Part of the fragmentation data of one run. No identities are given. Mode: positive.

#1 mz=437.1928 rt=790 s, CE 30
69.070 1
71.086 1
81.070 2
84.081 2
89.060 1
93.070 2
95.086 2
101.059 1
119.085 2
121.101 1
199.169 3
245.014 1
303.120 4
369.970 1
437.193 100

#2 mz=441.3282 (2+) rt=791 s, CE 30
67.974 12
87.044 23
89.060 15
95.085 4
97.427 6
99.081 7
101.060 3
103.075 5
109.101 4
115.075 10
117.091 100
118.094 6
133.086 12
135.101 3
151.097 6
165.091 5
175.133 38
176.136 3
191.108 3
191.127 5
193.050 3
204.153 4
209.138 3
233.175 20
291.217 9
370.282 9
388.295 4
407.303 3
424.305 4
574.418 6
615.435 5
632.461 13
633.453 3
690.500 12
691.500 5
772.589 3

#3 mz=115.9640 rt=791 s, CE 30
59.983 90
65.644 94
70.062 100
103.615 89

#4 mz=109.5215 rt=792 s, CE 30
50.130 59
65.189 61
70.040 100
97.426 64
100.175 64
102.205 66

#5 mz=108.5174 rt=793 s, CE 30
50.713 17
55.084 18
57.468 16
60.247 18
67.277 17
67.491 15
68.175 100
83.724 19
87.860 20
97.426 50
101.010 19

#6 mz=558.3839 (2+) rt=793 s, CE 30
87.044 5
89.060 14
97.424 3
101.060 100
102.063 3
103.039 2
110.036 3
115.075 5
117.091 18
131.070 2
133.086 9
149.024 1
159.102 3
175.133 6
176.137 1
177.112 3
184.045 1
193.050 3
206.058 2
233.175 3
237.077 1
251.091 2
459.278 1
473.323 1
558.385 3
708.468 2
750.486 1
766.516 4
808.527 2
824.555 5
825.566 2
866.570 2
882.595 3

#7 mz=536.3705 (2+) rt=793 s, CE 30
87.044 6
89.060 12
101.060 100
101.096 1
102.063 4
110.036 2
115.075 3
117.091 17
131.070 1
133.086 8
159.101 2
175.133 6
177.112 3
193.049 2
233.174 3
237.075 1
281.102 2
299.060 4
415.255 2
437.250 2
455.260 3
472.275 1
473.270 9
491.281 7
536.370 2
606.404 1
664.448 3
722.486 5
723.489 2
780.527 4
781.532 2
838.578 3
839.564 1

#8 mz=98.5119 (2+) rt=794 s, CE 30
50.171 6
55.055 12
55.935 12
56.943 50
57.935 100
59.694 6
59.972 6
70.182 11
71.050 7
72.938 90
79.055 17
80.055 6
81.070 41
87.004 35
88.004 11
90.948 37
96.009 7
97.010 14
98.512 10
108.958 8
113.964 47
115.964 7
116.972 21
130.429 6
131.974 28
159.586 7

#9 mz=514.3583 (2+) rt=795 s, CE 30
73.029 1
87.044 4
89.060 11
97.421 1
97.428 2
99.080 1
101.060 100
101.096 1
102.063 5
115.075 3
117.091 13
133.086 7
159.102 2
175.133 4
177.112 2
191.049 2
233.175 2
371.227 2
514.353 1
620.421 1
678.463 4
736.505 5
737.509 1
794.544 4
795.548 1

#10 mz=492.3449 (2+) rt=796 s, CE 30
87.044 3
89.060 8
101.060 100
102.063 4
115.075 2
117.091 14
133.086 6
159.101 1
175.133 5
177.112 2
221.138 1
233.175 2
327.200 1
385.244 1
469.098 1
576.397 2
634.436 4
635.445 1
692.482 7
693.481 2
750.522 4
751.525 2
866.599 1

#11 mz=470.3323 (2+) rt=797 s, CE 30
81.070 1
87.044 3
89.060 6
95.086 1
97.423 3
101.060 100
102.063 3
103.039 1
109.101 2
115.075 3
117.091 12
118.094 1
133.086 5
151.075 5
159.102 1
175.133 4
177.112 2
191.106 1
203.107 4
203.179 1
205.123 1
233.175 3
283.174 2
299.259 1
399.317 3
409.308 5
417.329 2
453.339 1
590.411 3
648.456 5
649.454 2
706.497 5
707.506 2
822.569 1

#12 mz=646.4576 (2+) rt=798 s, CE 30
97.423 4
99.080 6
101.060 22
101.096 3
103.039 4
110.036 16
115.075 16
117.091 100
118.094 9
131.070 7
133.086 34
149.023 8
157.122 4
175.133 44
176.137 8
177.112 12
184.044 5
193.049 13
203.128 5
206.058 9
221.138 4
233.175 17
234.178 4
237.076 7
281.101 4
291.217 5
325.127 3
629.441 10
646.462 51
810.542 4
868.581 7
926.629 9
927.627 4
984.662 12
985.667 5
1042.722 8

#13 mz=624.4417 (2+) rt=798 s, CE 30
87.044 38
89.060 46
99.080 5
101.060 22
101.096 3
102.068 3
103.039 5
110.036 11
115.075 16
117.091 100
118.094 5
131.070 6
133.086 31
149.023 6
157.122 3
175.133 35
177.112 11
184.045 6
193.049 12
206.058 11
206.559 3
233.175 13
237.076 6
281.101 4
385.092 4
624.443 10
708.473 3
766.516 6
824.555 9
882.602 16
883.598 4
940.644 15
941.642 6
998.682 12
999.675 4
1056.722 7

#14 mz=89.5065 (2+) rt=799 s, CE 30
55.935 6
57.936 2
66.491 2
71.930 2
71.940 2
72.081 1
72.938 26
74.998 4
75.496 5
77.999 6
84.003 1
84.502 3
86.506 3
87.004 87
87.506 5
88.004 3
89.507 3
96.009 19
97.009 4
98.512 23
99.014 2
99.512 2
99.948 1
108.958 14
110.020 3
112.967 2
113.964 100
114.965 3
115.964 8
116.972 3
131.974 62
132.975 2
133.953 2
133.975 3
154.990 16

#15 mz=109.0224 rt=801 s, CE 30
51.360 19
56.546 17
57.501 22
57.751 18
68.389 100
76.115 18
94.180 24
97.426 50

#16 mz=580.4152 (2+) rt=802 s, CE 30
87.044 25
89.060 37
97.065 4
97.423 6
99.080 6
101.060 24
101.096 6
103.039 4
110.036 11
115.075 14
117.091 100
118.094 6
131.070 5
133.086 24
149.023 4
157.122 3
175.133 39
177.112 7
193.049 7
206.057 6
221.139 3
233.174 15
237.076 5
291.217 6
371.228 5
385.092 3
571.906 4
678.461 5
736.506 9
794.549 16
795.547 4
852.589 20
853.586 5
910.630 16
911.633 6
968.674 9

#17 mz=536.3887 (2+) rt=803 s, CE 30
87.044 31
89.060 28
97.065 2
97.423 3
99.080 7
101.060 9
101.096 3
115.075 11
117.091 100
118.094 5
131.070 2
133.086 16
175.133 39
176.136 3
177.112 5
193.049 3
233.175 14
256.264 2
257.266 3
283.175 6
291.217 3
299.061 5
341.217 4
349.259 3
491.283 3
527.878 5
528.380 2
648.455 6
706.494 10
707.498 3
764.537 17
765.538 6
822.578 15
823.582 5
880.618 9
881.617 3

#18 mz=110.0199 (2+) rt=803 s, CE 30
60.227 75
61.996 87
65.424 77
66.567 89
75.077 89
83.299 82
91.108 89
151.445 100
151.471 83
174.849 91
198.963 87

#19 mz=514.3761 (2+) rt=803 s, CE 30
73.029 2
87.044 38
89.060 27
97.065 2
99.081 6
101.060 10
101.096 3
103.039 2
115.075 11
117.091 100
118.094 5
133.086 21
175.133 34
176.137 3
177.112 4
193.050 2
204.154 2
233.175 14
234.179 2
239.149 7
291.216 6
297.191 2
349.258 2
407.303 2
505.863 2
604.426 4
662.469 7
663.471 2
692.484 2
720.510 14
721.513 5
761.535 2
778.552 15
779.556 6
836.599 7
837.591 3

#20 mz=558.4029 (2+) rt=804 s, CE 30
87.044 26
89.060 28
99.080 6
101.060 16
101.096 7
103.039 3
110.036 4
115.075 12
117.091 100
118.094 3
131.070 4
133.086 24
157.122 2
175.133 39
176.137 2
177.112 7
193.050 5
233.175 17
237.076 2
291.216 5
327.201 5
385.242 2
407.303 2
549.887 3
634.439 4
684.459 3
692.477 6
750.522 12
751.522 4
791.532 3
808.564 15
809.559 6
866.603 14
867.602 6
924.651 8
925.641 3

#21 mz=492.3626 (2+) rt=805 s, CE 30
68.706 3
68.710 3
73.029 2
85.101 2
87.044 35
89.060 27
97.425 3
99.081 6
101.060 5
101.096 7
103.075 3
115.075 10
117.091 100
118.095 5
133.086 14
158.118 3
175.133 38
176.137 4
177.112 6
195.123 7
204.155 2
233.175 18
234.177 2
253.165 7
291.217 7
349.256 2
406.250 4
414.761 4
560.404 2
618.443 7
676.485 12
677.488 4
734.525 15
735.526 6
792.565 11
850.595 2

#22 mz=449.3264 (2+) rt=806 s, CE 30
71.086 22
73.029 10
73.065 3
80.055 10
85.101 23
87.044 16
89.060 100
90.063 3
97.426 4
102.067 10
117.091 13
124.080 5
130.086 2
131.070 3
133.086 61
134.089 4
146.094 2
155.099 5
175.133 4
177.112 20
199.125 5
221.139 10
221.640 3
229.652 3
243.153 6
265.164 4
362.222 50
362.724 17
370.736 20
371.236 9
440.813 4
503.307 2
547.331 3
723.434 4
740.463 9
741.464 3

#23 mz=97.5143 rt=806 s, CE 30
50.969 6
55.055 10
55.935 22
56.943 54
57.935 10
72.938 100
81.070 8
84.096 6
87.004 18
90.947 38

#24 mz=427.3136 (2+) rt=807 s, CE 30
71.086 31
73.029 9
73.065 2
80.055 11
85.101 27
87.044 10
89.060 100
90.063 3
99.117 3
102.068 9
107.070 3
117.091 2
124.081 4
131.070 3
133.086 55
134.089 3
146.094 2
149.096 2
155.099 4
177.112 17
199.126 5
221.139 9
243.151 7
265.166 3
324.326 10
340.209 76
340.711 22
341.211 3
348.723 15
349.224 7
418.801 2
459.277 3
503.305 2
679.410 5
696.437 12
697.444 4

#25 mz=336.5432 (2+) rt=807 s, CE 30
67.782 6
97.424 4
103.018 4
149.024 11
153.988 6
162.994 5
175.983 22
176.001 22
176.485 4
176.503 5
180.042 3
184.989 10
185.007 10
193.050 8
197.498 4
197.996 55
198.498 10
207.002 9
218.510 3
227.534 6
236.012 7
249.529 8
250.010 17
250.511 5
258.007 3
261.036 4
271.506 5
272.004 100
272.505 24
294.017 27
294.519 8
303.024 5
323.536 31
324.038 10
325.035 3
344.051 6

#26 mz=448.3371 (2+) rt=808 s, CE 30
67.811 18
71.086 6
85.101 4
87.044 16
89.060 31
97.423 10
97.429 4
99.081 6
101.060 5
101.096 6
115.075 12
117.091 100
118.095 6
133.086 10
135.101 3
165.113 3
175.133 49
176.136 5
177.113 4
199.170 3
204.154 10
223.155 4
233.175 24
291.217 9
349.261 4
362.223 9
370.737 8
431.311 6
513.370 3
571.408 6
588.434 6
630.451 3
646.482 10
647.480 5
704.512 13
772.503 4

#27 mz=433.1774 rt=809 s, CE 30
91.054 2
119.086 100
120.089 4
135.080 1
433.178 4

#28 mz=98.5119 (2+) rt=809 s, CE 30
51.938 8
53.794 7
55.055 8
55.935 17
56.943 53
57.935 100
59.771 7
70.184 11
71.273 7
72.938 96
79.055 16
81.070 45
87.004 22
89.137 7
90.948 32
108.959 9
113.964 29
116.972 24
118.077 8
131.974 22

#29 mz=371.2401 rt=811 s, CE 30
313.235 1
371.240 100

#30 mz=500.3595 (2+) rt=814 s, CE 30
71.086 24
73.029 19
73.065 5
80.055 15
85.101 29
87.044 24
89.060 100
90.063 6
97.424 7
101.060 48
102.068 13
103.039 7
103.075 4
115.075 4
117.091 17
124.080 10
131.070 7
133.086 52
146.094 4
155.099 5
175.133 5
177.112 25
199.125 10
207.638 4
221.138 14
229.652 4
243.152 7
251.665 5
277.717 7
299.730 4
413.255 9
413.758 6
421.769 7
422.269 6
491.850 6
842.531 4

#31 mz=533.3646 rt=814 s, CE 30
59.050 1
533.366 100

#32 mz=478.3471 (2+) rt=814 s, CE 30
67.768 7
71.086 31
73.029 20
73.065 8
80.055 17
85.101 35
87.044 21
89.060 100
97.424 5
101.060 21
102.068 14
117.091 10
124.081 11
131.070 5
133.086 59
141.164 5
177.112 26
199.125 10
207.639 5
221.139 23
229.652 9
243.151 10
251.665 7
265.165 8
273.242 4
273.678 6
277.716 6
299.730 10
321.743 5
391.244 21
391.744 7
399.756 13
400.258 6
469.835 10
470.337 5
798.508 6

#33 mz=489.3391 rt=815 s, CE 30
489.192 1
489.222 1
489.339 100
489.457 1
489.488 1

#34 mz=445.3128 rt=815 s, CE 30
445.184 1
445.313 100
445.443 1

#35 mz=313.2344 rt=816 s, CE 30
313.160 1
313.174 1
313.235 100
313.311 1

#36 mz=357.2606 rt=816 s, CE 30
357.169 1
357.186 1
357.261 100
357.335 1
357.353 1

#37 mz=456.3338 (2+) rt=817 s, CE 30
67.950 5
71.086 37
73.029 17
73.065 6
80.055 19
85.101 40
87.044 22
89.060 100
90.063 5
97.425 4
101.060 6
102.068 16
117.091 6
124.081 10
131.070 4
133.086 54
141.164 5
146.094 5
155.099 6
177.112 25
199.125 15
207.639 5
221.139 20
229.652 7
243.152 14
243.653 4
251.665 9
265.164 5
277.716 8
299.730 6
321.744 5
369.230 28
369.731 10
377.743 13
447.822 4
754.479 11

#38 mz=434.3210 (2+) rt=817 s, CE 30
71.086 38
73.029 21
73.065 6
80.055 20
85.101 41
87.044 22
89.060 100
90.063 3
99.117 4
102.068 17
117.091 6
124.081 10
131.070 4
133.086 54
141.164 4
146.094 4
155.099 6
177.112 25
199.125 12
221.138 26
221.640 4
229.652 6
243.152 7
265.165 9
273.678 4
283.176 3
299.730 6
318.196 5
347.217 35
347.719 12
355.730 12
356.231 4
425.808 3
693.428 3
710.453 10
711.454 3

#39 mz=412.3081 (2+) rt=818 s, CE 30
58.042 4
59.050 8
71.086 44
73.029 23
73.065 8
80.055 16
85.101 45
86.105 3
87.044 19
89.060 100
97.427 6
99.117 5
102.067 19
117.091 6
124.081 11
131.070 4
133.086 52
141.164 4
146.094 4
155.099 8
177.112 27
199.125 17
207.638 4
221.139 16
243.151 19
243.652 3
265.165 5
277.715 3
296.184 4
325.204 50
325.707 12
333.718 9
334.218 4
649.403 6
666.428 16
667.426 5

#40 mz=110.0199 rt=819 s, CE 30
59.275 99
61.133 89
74.087 100

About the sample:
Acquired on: Thermo Scientific Q Exactive Plus
